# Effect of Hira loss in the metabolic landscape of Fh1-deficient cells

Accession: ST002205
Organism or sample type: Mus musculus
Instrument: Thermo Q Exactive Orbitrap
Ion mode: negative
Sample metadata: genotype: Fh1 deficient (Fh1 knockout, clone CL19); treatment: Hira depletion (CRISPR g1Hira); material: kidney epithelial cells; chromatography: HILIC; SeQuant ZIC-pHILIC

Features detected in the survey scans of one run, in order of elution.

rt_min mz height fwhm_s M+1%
7.84 170.834 6.3e5 19 -
7.84 110.025 3.2e5 93 -
7.84 152.872 2.9e5 7 -
7.84 135.895 2.8e5 9 -
7.84 247.041 2.5e5 12 -
7.84 154.869 2.4e5 5 -
7.84 123.020 2.1e5 21 -
7.84 168.067 1.5e5 13 -
7.84 328.156 1.4e5 17 -
7.84 125.036 1.3e5 16 -
7.84 207.103 1.2e5 50 -
7.84 151.051 1.2e5 24 -
7.84 127.040 1.2e5 13 -
7.84 132.900 1.2e5 8 -
7.84 188.072 1.0e5 9 -
7.84 102.038 1.0e5 46 -
7.84 294.180 9.9e4 53 -
7.84 131.072 9.6e4 27 -
7.84 127.026 9.0e4 19 -
7.84 261.056 8.9e4 8 -
7.84 173.119 8.1e4 12 -
7.86 167.837 9.2e5 9 -
7.86 87.045 8.9e5 9 -
7.86 139.051 5.6e5 45 -
7.86 185.082 2.9e5 85 -
7.86 199.171 2.8e5 72 -
7.86 197.808 2.0e5 7 -
7.86 195.811 1.3e5 7 -
7.86 114.056 1.2e5 56 -
7.86 173.829 1.2e5 7 -
7.86 155.108 1.1e5 6 -
7.86 128.072 9.4e4 44 -
7.86 260.130 8.9e4 9 -
7.86 253.218 8.6e4 7 -
7.88 169.834 1.1e6 9 -
7.88 121.030 1.1e6 226 -
7.88 129.092 8.7e5 12 -
7.88 248.974 7.0e5 256 -
7.88 260.998 5.4e5 17 -
7.88 171.832 5.1e5 9 -
7.88 164.072 4.6e5 43 -
7.88 172.830 3.4e5 20 -
7.88 141.020 2.4e5 63 -
7.88 178.844 2.4e5 59 -
7.88 155.035 2.2e5 59 -
7.88 163.062 2.0e5 74 -
7.88 151.040 1.8e5 89 -
7.88 85.004 1.1e5 80 -
7.88 224.013 1.1e5 8 -
7.88 117.056 9.1e4 36 -
7.88 284.268 8.7e4 30 -
7.88 136.041 8.5e4 44 -
7.88 197.082 8.0e4 36 -
7.90 138.020 9.2e5 290 -
7.90 325.095 7.9e5 10 11
7.90 262.996 5.7e5 16 -
7.90 168.837 4.9e5 19 -
7.90 211.002 4.5e5 10 -
7.90 324.099 2.1e5 10 -
7.90 154.088 1.6e5 56 -
7.90 227.202 1.5e5 64 -
7.90 256.237 1.4e5 40 -
7.90 399.133 1.4e5 13 -
7.90 148.044 1.2e5 43 -
7.90 126.905 1.2e5 45 -
7.90 167.054 1.1e5 8 -
7.90 203.055 1.1e5 14 -
7.90 126.056 1.0e5 29 -
7.90 107.050 1.0e5 33 -
7.90 189.132 9.0e4 28 -
7.90 155.072 8.4e4 38 -
7.92 93.035 1.0e6 10 -
7.92 181.029 6.6e5 14 -
7.92 174.829 1.3e5 16 -
7.92 181.064 1.2e5 13 -
7.92 259.130 1.1e5 13 -
7.92 250.037 1.0e5 27 -
7.92 125.097 1.0e5 34 -
7.94 146.025 2.8e5 152 -
7.94 141.067 1.0e5 45 -
7.94 419.204 8.8e4 42 -
7.96 87.045 9.4e5 106 -
7.96 244.068 2.9e5 16 -
7.96 392.161 2.1e5 20 -
7.96 224.791 1.8e5 50 -
7.96 310.115 1.5e5 15 -
7.96 178.840 1.4e5 29 -
7.96 86.025 1.3e5 41 -
7.96 110.000 1.0e5 14 -
7.96 346.118 9.8e4 9 -
7.96 166.047 9.8e4 36 -
7.96 355.173 9.5e4 12 -
7.98 173.093 5.5e5 14 -
7.98 125.900 1.5e5 8 -
7.98 164.039 1.4e5 13 -
7.98 199.134 9.0e4 30 -
8.00 351.178 3.5e5 17 -
8.00 235.954 1.1e5 16 -
8.00 252.885 1.0e5 21 -
8.00 307.036 9.4e4 7 -
8.01 335.050 6.0e5 6 14
8.01 377.143 3.4e5 33 23
8.01 196.075 1.1e5 19 -
8.01 300.131 9.0e4 15 -
8.03 194.906 2.1e5 26 -
8.03 99.056 1.1e5 66 -
8.03 205.072 1.0e5 20 -
8.03 111.045 8.1e4 37 -
8.05 176.844 3.5e5 49 -
8.05 180.841 2.1e5 42 -
8.05 233.078 1.3e5 8 -
8.05 166.062 1.2e5 21 -
8.07 254.883 1.1e5 15 -
8.09 129.092 9.1e5 214 -
8.09 167.058 8.2e5 179 -
8.09 172.958 8.1e5 18 -
8.09 161.057 2.0e5 16 -
8.09 206.047 1.9e5 26 -
8.09 154.948 1.4e5 18 -
8.09 343.064 1.3e5 17 -
8.09 355.098 1.1e5 27 -
8.11 133.087 8.6e4 38 -
8.13 173.958 9.9e4 17 -
8.15 71.014 4.2e5 7 -
8.15 125.900 2.2e5 17 -
8.15 381.204 2.0e5 51 -
8.19 99.022 9.2e4 29 -
8.21 213.186 8.4e4 41 -
8.23 85.029 5.2e5 28 -
8.23 167.054 1.2e5 20 -
8.25 71.014 8.2e5 6 -
8.25 103.999 8.0e5 44 -
8.25 245.115 6.5e5 13 12
8.25 192.052 2.6e5 10 -
8.25 135.971 1.9e5 71 -
8.25 175.061 1.1e5 52 -
8.25 275.055 9.4e4 27 -
8.27 156.013 2.7e5 532 -
8.27 222.792 2.0e5 111 -
8.27 113.061 1.8e5 55 -
8.27 447.099 1.0e5 15 -
8.27 419.012 9.2e4 21 -
8.27 194.083 8.1e4 37 -
8.27 369.098 8.1e4 7 -
8.29 202.084 1.4e5 17 -
8.31 253.087 8.0e5 63 -
8.31 370.125 6.0e5 36 -
8.31 80.917 3.6e5 43 -
8.31 78.958 1.0e5 14 -
8.31 99.022 8.4e4 13 -
8.34 300.113 2.5e5 27 -
8.34 239.093 1.9e5 71 -
8.34 95.976 1.3e5 9 -
8.34 110.976 1.2e5 28 -
8.34 149.097 1.1e5 37 -
8.34 433.093 8.2e4 7 -
8.36 125.900 2.3e5 13 -
8.36 353.110 1.9e5 44 -
8.36 93.019 9.4e4 36 -
8.38 215.022 1.8e5 17 -
8.38 601.234 1.4e5 28 -
8.38 167.054 1.1e5 8 -
8.40 258.983 1.1e6 46 10
8.40 368.125 1.0e6 36 -
8.40 350.166 3.8e5 32 19
8.40 427.127 1.9e5 24 -
8.40 256.087 1.7e5 49 -
8.40 784.152 1.7e5 15 -
8.40 215.044 1.5e5 24 -
8.40 549.186 1.3e5 15 -
8.40 144.039 1.3e5 16 -
8.40 215.042 1.2e5 16 -
8.40 363.005 1.0e5 17 -
8.40 178.072 9.4e4 20 -
8.40 237.092 9.2e4 35 -
8.40 344.100 8.7e4 27 -
8.42 232.094 3.6e5 22 -
8.42 170.102 1.8e5 44 -
8.42 473.240 1.6e5 31 -
8.42 255.088 1.0e5 68 -
8.42 336.131 1.0e5 20 -
8.42 148.991 8.0e4 9 -
8.42 317.125 7.9e4 17 -
8.44 162.049 2.9e5 88 -
8.44 462.098 2.3e5 20 -
8.44 438.985 2.0e5 20 -
8.44 99.045 1.4e5 55 -
8.44 145.124 1.2e5 13 -
8.44 168.059 1.2e5 48 -
8.44 102.028 1.0e5 12 -
8.44 379.126 9.3e4 20 -
8.44 137.987 8.8e4 45 -
8.44 130.096 8.8e4 48 -
8.44 166.045 8.0e4 48 -
8.46 85.029 7.1e5 13 -
8.46 99.009 1.9e5 46 -
8.46 210.081 1.8e5 46 -
8.46 166.062 1.0e5 13 -
8.46 307.116 8.0e4 15 -
8.48 129.033 5.4e5 7 -
